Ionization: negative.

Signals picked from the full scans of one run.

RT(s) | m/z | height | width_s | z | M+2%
7 | 248.942 | 4.3e1 | 23 | - | -
10 | 302.790 | 3.1e1 | 12 | - | -
10 | 305.794 | 2.5e1 | 10 | - | -
12 | 250.943 | 4.3e1 | 8 | - | -
12 | 161.895 | 3.8e1 | 25 | - | -
17 | 158.895 | 4.5e1 | 40 | - | -
17 | 250.948 | 3.9e1 | 7 | - | -
25 | 306.787 | 2.6e1 | 16 | - | -
29 | 305.788 | 2.7e1 | 14 | - | -
32 | 161.896 | 3.5e1 | 11 | - | -
33 | 156.896 | 5.0e1 | 24 | - | -
33 | 250.945 | 3.4e1 | 17 | - | -
34 | 250.949 | 3.5e1 | 12 | - | -
37 | 160.895 | 5.0e1 | 10 | - | -
38 | 248.943 | 3.7e1 | 8 | - | -
38 | 302.794 | 2.5e1 | 7 | - | -
43 | 500.923 | 7.1e2 | 4 | - | -
43 | 516.901 | 6.9e2 | 4 | - | -
43 | 288.937 | 6.5e2 | 5 | - | -
43 | 402.918 | 6.0e2 | 4 | 1 | 43
43 | 274.960 | 4.9e2 | 4 | - | -
43 | 273.964 | 4.7e2 | 4 | - | -
43 | 386.942 | 4.4e2 | 4 | - | -
43 | 501.926 | 4.3e2 | 4 | - | -
43 | 158.978 | 4.1e2 | 6 | - | -
43 | 518.902 | 4.0e2 | 4 | - | -
43 | 532.878 | 3.6e2 | 4 | - | -
43 | 418.895 | 2.8e2 | 4 | - | -
43 | 387.943 | 2.2e2 | 4 | - | -
43 | 174.957 | 1.8e2 | 5 | - | -
43 | 534.881 | 1.7e2 | 4 | - | -
43 | 290.940 | 1.6e2 | 4 | - | -
43 | 548.856 | 1.3e2 | 4 | - | -
43 | 114.990 | 9.5e1 | 5 | - | -
43 | 146.962 | 6.7e1 | 4 | - | -
43 | 550.852 | 4.7e1 | 4 | - | -
47 | 466.808 | 1.1e2 | 6 | - | -
50 | 333.060 | 9.2e2 | 5 | - | -
51 | 195.051 | 5.5e2 | 3 | - | -
51 | 439.085 | 2.0e2 | 5 | - | -
51 | 259.025 | 1.2e2 | 5 | - | -
51 | 128.036 | 6.8e1 | 4 | - | -
51 | 171.006 | 6.7e1 | 4 | - | -
52 | 245.043 | 6.5e2 | 7 | 1 | -
52 | 165.041 | 1.7e2 | 4 | - | -
52 | 129.020 | 3.9e1 | 4 | - | -
53 | 565.051 | 1.0e3 | 5 | 1 | -
53 | 603.011 | 1.6e2 | 4 | - | -
53 | 162.941 | 9.4e1 | 4 | - | -
54 | 535.040 | 1.6e2 | 7 | - | -
54 | 404.110 | 1.1e2 | 4 | - | -
55 | 606.079 | 7.5e2 | 4 | - | -
56 | 341.111 | 4.5e2 | 4 | - | -
56 | 179.056 | 1.8e2 | 3 | - | -
56 | 143.000 | 1.1e2 | 4 | - | -
56 | 323.034 | 8.6e1 | 5 | - | -
57 | 438.046 | 2.8e3 | 7 | - | -
57 | 437.056 | 2.7e3 | 7 | - | -
57 | 436.694 | 2.2e3 | 3 | - | -
57 | 436.550 | 2.2e3 | 4 | 1 | -
57 | 873.099 | 1.5e3 | 5 | 1 | 37
57 | 436.375 | 1.4e3 | 4 | 1 | -
57 | 516.006 | 2.6e2 | 6 | - | -
57 | 1372.066 | 1.5e2 | 4 | - | -
57 | 1334.099 | 1.4e2 | 4 | - | -
57 | 1352.077 | 1.4e2 | 4 | - | -
57 | 793.141 | 7.8e1 | 6 | - | -
57 | 438.251 | 7.6e1 | 4 | - | -
57 | 1312.157 | 7.6e1 | 4 | - | -
57 | 373.051 | 7.1e1 | 4 | - | -
57 | 374.048 | 6.4e1 | 6 | - | -
57 | 926.016 | 5.7e1 | 8 | - | -
57 | 1311.161 | 5.6e1 | 6 | - | -
57 | 112.989 | 5.4e1 | 27 | - | -
57 | 998.000 | 4.5e1 | 7 | - | -
58 | 911.055 | 1.5e3 | 6 | 1 | 47
58 | 1386.067 | 2.3e2 | 4 | - | -
58 | 1348.112 | 2.0e2 | 5 | - | -
58 | 976.196 | 1.9e2 | 5 | - | -
58 | 1368.070 | 1.5e2 | 6 | - | -
58 | 1388.073 | 1.4e2 | 6 | - | -
58 | 895.080 | 1.1e2 | 7 | - | -
58 | 1367.059 | 9.1e1 | 6 | - | -
58 | 1065.034 | 8.7e1 | 6 | - | -
58 | 1046.984 | 8.2e1 | 5 | - | -
58 | 1351.097 | 8.1e1 | 5 | - | -
58 | 1056.158 | 5.0e1 | 6 | - | -
58 | 622.988 | 4.8e1 | 10 | - | -
58 | 333.065 | 4.8e1 | 6 | - | -
58 | 1031.010 | 4.6e1 | 8 | - | -
59 | 133.013 | 4.1e2 | 13 | - | -
59 | 115.004 | 2.4e2 | 13 | - | -
59 | 608.025 | 1.9e2 | 9 | - | -
59 | 571.976 | 1.7e2 | 8 | - | -
59 | 1063.051 | 1.2e2 | 11 | - | -
59 | 610.020 | 5.9e1 | 6 | - | -
59 | 1000.975 | 4.3e1 | 10 | - | -
59 | 616.995 | 2.8e1 | 6 | - | -
60 | 213.906 | 7.0e1 | 13 | - | -
60 | 797.974 | 3.8e1 | 8 | - | -
